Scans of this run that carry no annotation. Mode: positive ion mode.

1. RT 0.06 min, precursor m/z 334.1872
97.0564	51
99.0854	31
101.0243	51
109.1182	18
111.0287	17
113.0698	30
115.0364	44
123.0202	16
131.1276	12
141.0879	16
149.0424	13
157.0115	16
166.9994	25
169.1465	40
171.0959	38
204.1588	10
257.0669	14
271.2393	12
289.1617	14
299.2419	18
316.2957	35
317.2383	100

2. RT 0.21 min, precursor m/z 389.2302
185.1750	13
197.0909	11
227.1005	8
241.0972	10
249.0103	9
255.1614	13
269.1709	15
286.7296	9
291.2470	14
301.2462	10
306.9598	11
326.1234	11
329.1502	39
331.1817	20
332.8055	13
343.2854	17
345.1803	22
353.2597	9
354.2578	18
357.2836	8
371.2187	100
372.2191	91

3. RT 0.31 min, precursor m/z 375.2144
123.0529	6
171.1552	8
185.1286	7
193.0689	7
197.0882	6
205.1713	8
245.1056	7
271.0413	17
277.0654	9
287.1059	13
293.2655	8
298.2796	14
299.1784	6
315.1726	23
317.2040	14
319.1140	23
329.1609	10
331.3365	16
339.1199	14
340.2187	17
357.2238	100
358.2243	45

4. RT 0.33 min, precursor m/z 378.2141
97.0650	73
98.1016	42
99.0443	77
101.0603	61
113.0601	84
114.8889	40
123.0804	100
228.2183	46
235.2111	39
239.9980	40
309.1545	39
360.1141	75

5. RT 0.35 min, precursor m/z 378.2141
97.0889	35
99.0024	37
101.1180	9
113.1053	26
115.0394	22
123.1412	13
127.0814	11
141.0830	14
150.1474	9
157.1633	15
169.1223	9
219.1959	10
248.1157	12
292.8294	15
318.2223	21
320.2195	9
332.2704	9
333.3036	14
342.2477	14
343.1462	23
360.2112	66
361.2261	100

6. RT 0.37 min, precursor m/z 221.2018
111.1444	6
113.1010	10
121.1021	4
123.1379	4
125.0344	8
133.0099	4
137.1635	7
145.0809	3
149.0521	4
159.1703	4
161.1075	22
162.0775	2
163.1747	17
175.2061	43
177.1709	7
178.9810	18
185.1628	2
193.1407	27
194.2132	6
203.1202	100
204.2493	10

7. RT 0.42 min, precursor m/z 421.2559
121.1469	6
123.0928	5
133.0934	6
151.1276	5
165.1616	5
221.2737	5
279.2140	7
321.2638	13
333.1462	16
347.3197	12
359.0981	5
361.2775	33
363.2344	33
375.1610	9
377.0941	18
379.2433	6
385.2762	16
386.2341	9
389.2567	6
393.2900	8
403.2249	100
404.2104	22

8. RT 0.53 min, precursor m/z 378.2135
97.0649	100
99.0441	78
101.0602	76
115.0761	55
131.0704	40
141.0914	49
202.2376	37
209.1243	32
354.9261	58
360.1165	66
360.1888	45
371.8408	36

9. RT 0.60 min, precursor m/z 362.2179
99.1314	14
101.0576	6
109.1352	4
111.0882	4
113.1198	8
115.1179	3
141.0113	6
157.1570	10
181.1589	4
257.1842	3
275.2084	4
277.1808	5
285.1790	7
299.2332	6
302.3376	9
317.0760	4
318.0869	4
319.2916	5
327.2156	17
344.2207	20
345.1727	100
346.1923	3

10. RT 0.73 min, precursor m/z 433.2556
127.1663	9
211.0713	11
271.1476	12
275.2231	10
287.2483	8
289.2823	11
313.2474	14
319.1085	22
320.9646	29
322.9498	25
345.2399	22
359.1962	16
361.1458	8
373.1349	20
375.2218	36
387.3314	8
389.2669	13
397.3897	20
398.3111	21
405.2760	8
415.1880	87
416.2930	100

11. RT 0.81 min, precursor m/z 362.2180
95.0933	3
97.0865	11
99.0642	16
111.0141	6
113.0977	10
123.0390	6
141.1089	4
157.1115	12
215.2008	3
232.1886	3
267.2329	3
280.9907	3
285.2523	6
299.2189	5
302.2742	7
303.1075	5
304.1886	3
317.2169	4
319.1815	4
327.2754	17
344.2247	26
345.1734	100

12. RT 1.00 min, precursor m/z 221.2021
111.0982	7
113.0817	5
121.0932	6
123.0787	6
125.1468	6
135.1116	3
139.1718	2
146.1705	3
149.1851	6
151.1623	5
161.2000	22
161.9014	2
163.2032	10
165.1718	9
175.1248	36
178.1765	3
179.1283	24
185.1296	6
189.1219	7
193.2110	22
203.1352	100
204.1592	3

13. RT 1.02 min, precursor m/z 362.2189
99.0761	14
111.1376	9
113.0275	11
123.0534	7
157.0744	8
181.2174	3
215.1483	4
235.2054	3
275.0863	3
277.2182	4
285.1494	8
299.2155	5
302.3656	8
303.2018	6
304.2756	3
317.1665	7
318.1948	5
319.2516	6
326.2562	3
327.2378	16
344.3183	15
345.1779	100

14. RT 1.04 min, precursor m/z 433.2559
123.1551	11
211.1328	8
271.1442	9
279.2890	7
289.0463	22
320.8901	24
322.8998	12
329.2426	13
345.1980	19
348.1165	7
359.2105	11
371.2353	17
373.1201	33
375.1673	14
387.2902	18
389.3348	16
391.3038	9
397.2279	10
398.3035	12
401.0861	8
415.1277	100
416.2025	77

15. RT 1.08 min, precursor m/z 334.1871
97.0632	45
99.0124	25
109.0641	21
111.1253	16
113.0407	26
115.0275	32
123.1538	23
131.0936	15
139.1274	8
141.1807	17
149.0161	23
157.0757	18
167.1151	20
169.0750	33
171.1221	36
183.0678	8
204.2564	13
257.1903	11
271.1188	8
299.2233	22
316.2122	40
317.1445	100

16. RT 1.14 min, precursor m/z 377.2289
204.9496	7
219.1122	5
273.0742	9
275.2181	6
279.2097	9
289.0656	9
291.1681	7
303.3140	5
305.0727	5
315.1446	7
317.2134	30
318.2326	6
319.1685	9
321.2859	6
331.3920	14
332.3377	8
333.2025	25
341.2239	5
342.2841	20
349.3803	10
359.2244	100
360.1888	27

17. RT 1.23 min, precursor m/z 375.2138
170.0821	8
231.2013	9
237.1653	11
247.0818	17
255.1431	13
271.1832	9
283.0932	9
291.1355	14
298.2279	19
301.1681	18
315.1308	38
317.1741	25
318.2461	11
319.1461	41
329.2603	14
331.0594	15
333.3137	12
340.1493	19
347.0577	18
357.1812	100
358.2176	63
358.9562	9

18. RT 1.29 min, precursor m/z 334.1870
95.0927	11
97.0514	34
99.0590	18
101.0348	39
109.0858	24
111.0657	15
113.0638	29
114.9927	28
123.1169	19
131.0739	12
141.0691	10
149.0840	18
155.1304	10
157.0704	13
167.0251	19
169.0516	40
171.1169	38
204.1345	11
257.2098	10
299.1907	12
316.2106	38
317.0873	100

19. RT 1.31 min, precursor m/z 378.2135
97.0650	100
99.0442	86
112.0553	29
113.0602	42
115.0755	45
123.0807	72
141.0910	41
222.0499	24
223.7864	25
239.9843	32
272.7661	31
276.1966	24
360.1181	34

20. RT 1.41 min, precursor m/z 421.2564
123.0383	3
235.1543	5
265.1770	3
291.2989	4
293.3588	5
305.2258	3
307.1508	5
321.2834	6
331.0349	6
333.2494	8
339.0639	3
347.0770	7
357.2032	3
359.3139	6
361.1816	18
363.2471	11
377.2569	4
379.4484	4
385.2913	9
403.1931	61
404.2431	10
421.2567	100

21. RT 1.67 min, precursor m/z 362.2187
97.0527	7
99.0521	13
101.0827	8
111.1310	5
113.0561	11
115.1291	5
123.1455	7
156.9679	14
169.1402	5
181.2354	5
275.1323	5
277.0359	5
285.2856	9
288.1860	4
299.0518	5
300.9618	5
302.2516	8
303.1147	5
319.1755	6
327.1099	20
344.1899	22
345.1820	100

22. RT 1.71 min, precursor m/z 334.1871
97.0683	33
99.0677	14
109.0444	11
111.0936	14
113.0908	20
115.1536	30
123.1069	19
125.0822	7
131.1389	12
141.1595	15
149.1254	15
155.0918	8
157.0705	15
167.1917	19
169.1697	23
171.1145	38
204.2619	7
257.1204	11
271.2104	7
299.1555	16
316.2377	34
317.1562	100

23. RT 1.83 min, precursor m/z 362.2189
97.1214	8
99.0684	10
113.1226	6
115.0672	4
123.1507	7
157.1585	11
181.1907	3
201.1436	3
215.0852	3
234.0224	3
285.1664	4
295.1321	4
299.1277	6
302.1660	8
303.0648	4
304.0950	4
317.2027	4
319.1759	3
327.2092	15
343.7628	3
345.0923	100
345.7599	4

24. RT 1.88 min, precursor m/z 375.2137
191.0258	9
213.1511	8
215.1328	7
247.0288	8
263.1311	7
270.2249	9
287.1596	14
298.3130	7
301.1460	9
311.1777	9
315.0543	26
317.0635	29
319.1410	26
329.3160	14
331.0607	13
333.0923	11
339.2354	13
340.2683	13
347.3163	17
348.2594	7
357.1866	100
358.2275	48

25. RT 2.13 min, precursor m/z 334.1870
97.0659	41
99.0202	20
100.9939	31
109.0740	18
111.1106	13
113.1255	32
115.0230	29
123.0990	17
131.1211	15
141.1516	11
149.1239	21
157.1274	19
167.0605	14
169.0702	29
171.0849	46
204.2123	11
257.1165	14
267.2291	7
271.1867	11
299.0672	24
316.1972	40
317.1711	100

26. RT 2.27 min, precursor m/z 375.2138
109.1362	5
123.0346	9
255.0887	21
270.3335	8
276.9651	8
287.2290	9
298.1966	7
299.2452	8
303.2053	8
315.2237	5
317.2440	6
319.2965	9
329.3087	8
331.2211	15
332.2910	6
333.2749	7
339.2894	11
340.2398	7
342.9504	5
347.3987	8
357.2862	100
358.1749	48

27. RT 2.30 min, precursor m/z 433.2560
137.1226	6
141.1797	10
211.1049	7
243.1663	7
275.2030	11
289.1741	10
313.1351	28
320.9059	13
323.0421	13
344.8528	6
361.2998	7
373.1306	14
375.3060	14
387.4059	14
388.3036	7
389.3040	17
397.2463	11
398.3017	11
401.2426	12
405.4309	7
415.2722	100
416.2524	86

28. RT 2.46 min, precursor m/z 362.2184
97.1364	15
99.0582	19
101.1150	8
111.1500	12
113.1028	16
115.1433	10
123.1354	8
151.1186	4
157.0523	14
181.2021	7
191.1317	4
232.2004	6
271.2785	4
285.1467	4
299.2664	6
302.0629	5
303.0963	6
305.2429	4
327.1866	17
343.4021	7
344.3169	29
345.1591	100

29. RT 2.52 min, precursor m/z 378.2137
97.0647	83
99.0443	67
113.0583	33
123.0812	69
128.9541	100
164.1505	32
233.1735	28
243.9523	30
308.7699	33
313.7995	35
314.6875	31
320.8425	39
327.7657	26

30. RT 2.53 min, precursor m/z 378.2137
85.1207	15
95.0783	12
97.1035	13
98.9977	36
101.1278	10
111.0819	16
113.0662	27
115.0700	23
157.1306	26
167.1210	9
219.0529	7
247.2879	9
248.1738	10
271.1990	10
290.2650	11
293.1148	16
318.1797	22
319.1181	11
333.9966	14
343.1008	19
360.1987	100
361.2399	77

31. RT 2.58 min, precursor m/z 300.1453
82.0614	1
151.9930	1
170.1257	1
199.1756	1
200.2283	1
215.1536	1
218.1404	1
219.0656	1
239.0789	2
241.1827	1
242.2436	1
245.1574	1
254.3129	1
264.1352	1
268.3105	1
282.1190	4
283.0999	14
300.1475	100

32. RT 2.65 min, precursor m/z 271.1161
111.1056	11
123.1247	40
125.0785	9
137.0219	22
139.1324	18
155.0692	28
171.0086	66
181.1673	11
183.1036	33
187.0754	47
188.0298	19
189.0658	100
197.1707	61
211.1110	42
213.0725	11
225.2212	25
227.1523	9
229.2270	9
235.1433	23
239.0754	38
243.1107	9
253.1295	94

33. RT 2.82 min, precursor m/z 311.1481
123.0933	30
137.0887	14
153.1368	7
165.0975	8
179.1119	8
181.1371	31
191.2115	5
195.0793	7
197.1340	11
211.1523	8
223.1557	25
226.9984	5
228.9973	7
235.2502	6
237.1697	29
251.1053	34
252.2548	9
253.1702	20
265.2082	13
275.2589	14
279.1879	9
293.1743	100

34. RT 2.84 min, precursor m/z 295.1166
123.1257	21
137.1422	11
165.0995	6
169.0898	5
175.1593	4
177.0824	5
179.1301	8
181.1457	11
191.1672	7
193.1908	4
194.9928	10
207.1229	14
221.2010	6
233.2177	5
235.1436	23
237.1776	24
249.1945	18
251.1962	8
253.2052	6
259.2627	10
267.2238	6
277.1626	100

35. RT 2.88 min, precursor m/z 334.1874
97.0396	28
99.0793	13
101.0149	31
109.0787	16
111.1318	7
113.0287	29
115.0566	23
125.1065	7
140.9833	14
149.0201	20
155.1644	10
167.1102	17
169.0715	29
171.1414	34
183.1183	7
204.1707	10
257.1620	8
267.1361	8
274.2324	8
299.1815	22
316.1144	36
317.1509	100

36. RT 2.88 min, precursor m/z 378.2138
97.0646	58
99.0444	60
123.0801	50
128.9538	100
141.0918	51
268.1231	26
354.9223	35
360.2222	37
360.2906	36

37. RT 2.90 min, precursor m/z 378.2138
95.1259	8
98.9496	16
101.1376	13
113.0473	20
115.1320	10
124.0451	7
137.1821	10
141.1777	8
156.0856	10
157.0448	27
171.1448	14
195.1584	8
248.2175	30
293.2267	8
297.1726	11
301.2950	8
334.1767	7
342.3793	9
343.2749	43
350.2811	7
360.3353	100
361.2580	63

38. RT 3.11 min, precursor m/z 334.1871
97.0833	46
99.0420	21
101.1361	31
109.0696	28
111.0460	10
113.0402	32
115.0723	35
123.1444	17
125.1119	13
149.0640	24
155.1727	18
157.1671	19
165.1471	11
167.1153	17
169.1679	33
171.0823	40
229.1541	10
257.2498	12
271.2061	10
299.0761	37
316.2365	45
317.1741	100

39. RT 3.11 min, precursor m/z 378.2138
97.0651	89
99.0442	89
99.8835	32
111.0808	50
113.0605	53
115.0758	48
123.0808	100
141.0913	84
144.8555	35
150.0773	39
157.0591	29
302.2956	38
360.1130	45
360.1862	38
360.2696	50

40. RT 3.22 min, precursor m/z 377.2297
108.1242	46
123.0805	100
131.0571	47
132.9875	52
169.0860	64
176.1397	44
241.2402	44
279.0569	70
310.1547	42
331.1931	44
359.2544	61

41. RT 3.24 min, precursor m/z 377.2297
158.1716	5
163.1993	6
185.2071	11
235.2586	5
261.0617	9
271.7242	8
275.1232	8
289.2785	21
298.3320	5
299.2903	11
313.2218	5
315.1283	5
317.1440	38
319.2001	10
333.1166	9
334.1591	5
335.2116	9
341.2847	15
342.1272	22
344.9956	9
359.1740	100
360.2361	36

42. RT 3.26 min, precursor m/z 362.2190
95.1071	4
99.1156	10
101.0565	7
111.1518	6
113.0851	10
115.0747	5
157.1162	7
169.1597	4
271.1007	3
275.0659	4
277.1010	3
285.1865	6
299.0955	6
302.2764	10
303.1287	6
317.2755	4
326.1900	5
327.1266	13
334.3600	3
343.2886	7
344.2371	24
345.1618	100

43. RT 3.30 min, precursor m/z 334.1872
95.0862	5
97.0099	28
99.0163	15
101.0248	27
109.0818	14
111.0197	13
113.0437	21
115.0911	17
123.0724	10
131.1379	7
141.1196	10
149.0406	17
153.1789	6
157.2020	10
163.1747	11
167.0775	20
169.1201	15
171.1155	29
257.1411	8
299.2412	11
316.0977	30
317.1015	100

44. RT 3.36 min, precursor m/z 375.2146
137.1394	6
256.7283	8
271.2601	7
277.2523	5
285.2440	5
287.0885	10
298.3185	5
313.1592	9
315.1385	11
316.0157	5
317.1274	8
319.0008	17
328.1171	5
329.3047	5
330.3669	10
333.2929	11
339.3029	12
340.2272	6
343.2701	5
347.3371	10
357.2387	100
358.2793	35

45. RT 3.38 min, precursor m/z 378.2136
97.0650	95
99.0444	100
101.0600	56
101.9315	28
113.0604	60
121.1002	39
123.0801	41
131.0709	42
135.1744	44
141.0921	51
354.4300	33
360.1134	49
360.2802	37

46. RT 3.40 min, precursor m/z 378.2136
99.1215	40
111.1359	16
113.1265	19
115.1533	28
123.1206	20
127.1652	10
141.0414	17
157.1590	24
171.1892	13
227.1471	12
231.1458	9
234.2382	15
248.2578	16
290.2889	12
297.2600	8
301.1720	8
304.1874	10
318.1869	18
320.2301	14
343.1863	47
360.1810	100
361.2198	67

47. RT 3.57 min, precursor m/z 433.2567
211.0445	9
212.9828	6
253.2409	8
275.2247	9
285.2703	6
289.2234	8
303.1879	10
313.2110	8
320.9793	19
322.9017	14
333.1770	6
345.2307	9
359.2054	8
373.0921	30
374.0845	7
375.2413	16
389.2516	8
391.1847	11
398.2928	8
415.2730	100
416.3303	70
425.0750	6

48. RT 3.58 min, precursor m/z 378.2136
97.0651	98
99.0444	100
101.0604	53
113.0603	56
115.0760	46
123.0810	77
131.0691	49
142.1000	38
152.1130	27
180.0981	32
191.0754	33
337.7824	31
350.0266	28
360.2016	50
372.7674	31

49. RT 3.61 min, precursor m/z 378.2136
99.1015	15
101.0507	16
113.0264	12
115.0223	11
123.0480	12
127.1064	4
139.0711	4
141.1186	7
155.1166	6
157.1012	5
159.0789	4
181.1453	4
215.1413	5
248.1892	13
315.0527	6
318.2336	9
320.0638	4
343.1979	16
360.2253	44
361.1779	49
363.0785	4
378.2083	100

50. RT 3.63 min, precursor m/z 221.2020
109.1047	3
111.0959	2
119.1217	1
123.1250	1
151.1511	1
161.1879	6
163.1529	6
165.1949	1
175.1590	10
193.1814	7
203.1598	35
204.2197	3
221.2014	100

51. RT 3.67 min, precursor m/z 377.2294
123.1092	7
151.0997	7
193.1790	6
207.1412	6
219.1509	8
249.0045	6
259.0908	6
289.2220	16
292.1188	7
297.0064	5
301.1827	10
303.0814	13
315.0471	6
317.1936	28
319.1659	22
331.3062	11
333.1587	14
335.2747	7
341.1628	20
342.1288	10
359.1307	100
360.2271	33

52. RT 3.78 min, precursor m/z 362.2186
99.0232	14
111.1240	5
113.0554	10
115.0849	6
123.0672	8
125.1176	3
157.1303	11
169.0498	4
232.2798	4
275.3068	3
285.1525	4
287.1726	3
299.1753	6
301.1625	2
302.2509	12
303.1777	3
305.1154	5
317.2604	7
319.9827	3
327.1582	24
345.2024	100
346.1194	3

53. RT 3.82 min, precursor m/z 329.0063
175.0745	10
176.9404	4
197.1440	2
250.9764	50
252.9383	100
255.1772	2
311.1500	5

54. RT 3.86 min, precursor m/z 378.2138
97.0647	100
99.0442	73
115.0756	53
123.0808	46
125.0605	28
138.0896	29
262.0906	37
276.2515	28
287.8906	26

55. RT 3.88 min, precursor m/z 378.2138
95.0033	9
97.0515	14
99.0807	25
101.0902	10
111.0807	15
113.0959	11
115.1052	20
121.0941	9
123.1253	9
126.8705	9
141.1720	8
153.0119	9
232.9957	9
248.1280	28
318.1971	11
319.1143	13
320.1779	15
335.1316	10
343.2206	23
355.2618	8
360.2584	100
361.1942	47

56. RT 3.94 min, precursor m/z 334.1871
97.1233	31
99.0904	17
101.1227	44
109.1240	20
111.0969	15
112.9914	25
115.0376	31
123.1104	15
125.1123	11
131.0970	13
149.0263	30
157.0873	17
167.0470	24
169.0771	31
171.1550	33
186.9651	8
257.1395	14
274.1840	9
299.1786	20
316.2471	25
317.1462	100
334.1920	41

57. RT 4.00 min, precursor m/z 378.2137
97.0647	47
99.0441	100
101.0602	41
111.0804	42
115.0755	56
136.9135	35
139.9935	36
205.2146	36
229.0380	34
241.2489	39
360.2188	50

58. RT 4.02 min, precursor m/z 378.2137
99.0854	14
101.1320	5
109.1165	4
111.0787	4
113.0879	8
114.9823	5
123.0779	10
131.1713	4
137.1196	5
141.1194	7
157.0830	10
173.1597	3
248.1509	14
290.1249	4
320.0712	5
332.0332	5
334.0983	4
337.2023	7
343.2241	6
360.1420	40
361.1342	19
378.2104	100

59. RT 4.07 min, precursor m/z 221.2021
97.0699	4
111.1152	5
113.0562	4
123.1385	4
135.1702	2
137.1426	4
139.1139	3
147.0841	5
159.1266	6
163.1636	26
175.1387	25
177.2094	6
179.1969	15
180.0905	3
185.1788	3
189.1064	3
193.1746	14
203.1324	100
204.2195	10

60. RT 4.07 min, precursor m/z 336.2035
101.9127	34
115.0760	52
123.0807	61
125.0600	39
138.0921	49
157.0826	36
164.1079	53
198.9333	36
318.2073	100

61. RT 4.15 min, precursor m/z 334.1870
97.0238	43
99.1162	15
101.0302	35
109.1105	22
113.0758	28
115.1568	21
123.0992	9
131.0551	14
141.1573	15
149.0707	28
155.1177	9
157.1398	18
167.0822	18
169.1012	30
171.0684	34
203.9721	12
257.2116	13
271.2024	9
298.3279	12
299.2070	15
316.3025	22
317.1237	100

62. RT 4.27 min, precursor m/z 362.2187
97.0399	5
99.0297	14
101.0956	8
115.1271	6
123.0927	7
141.0678	4
153.1197	4
157.1654	11
181.0534	5
191.1466	26
232.1681	4
285.2035	5
299.1734	4
301.3428	4
302.2638	7
303.2030	4
317.2006	4
326.1581	4
327.1153	19
344.2614	21
345.2252	100
362.2215	36

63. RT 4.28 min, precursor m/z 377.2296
95.0570	36
111.0446	42
112.9609	34
123.0696	37
123.0807	100
133.0344	40
151.8042	38
197.8739	37
199.9430	41
216.2268	35
261.0448	66
265.1624	36
279.0551	58
289.1408	68
294.8005	41
323.1670	37
329.9141	34
331.2300	39

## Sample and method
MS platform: LTQ Velos ETD
Method: lipidomics LC-MS/MS positive mode
Run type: blank
Study: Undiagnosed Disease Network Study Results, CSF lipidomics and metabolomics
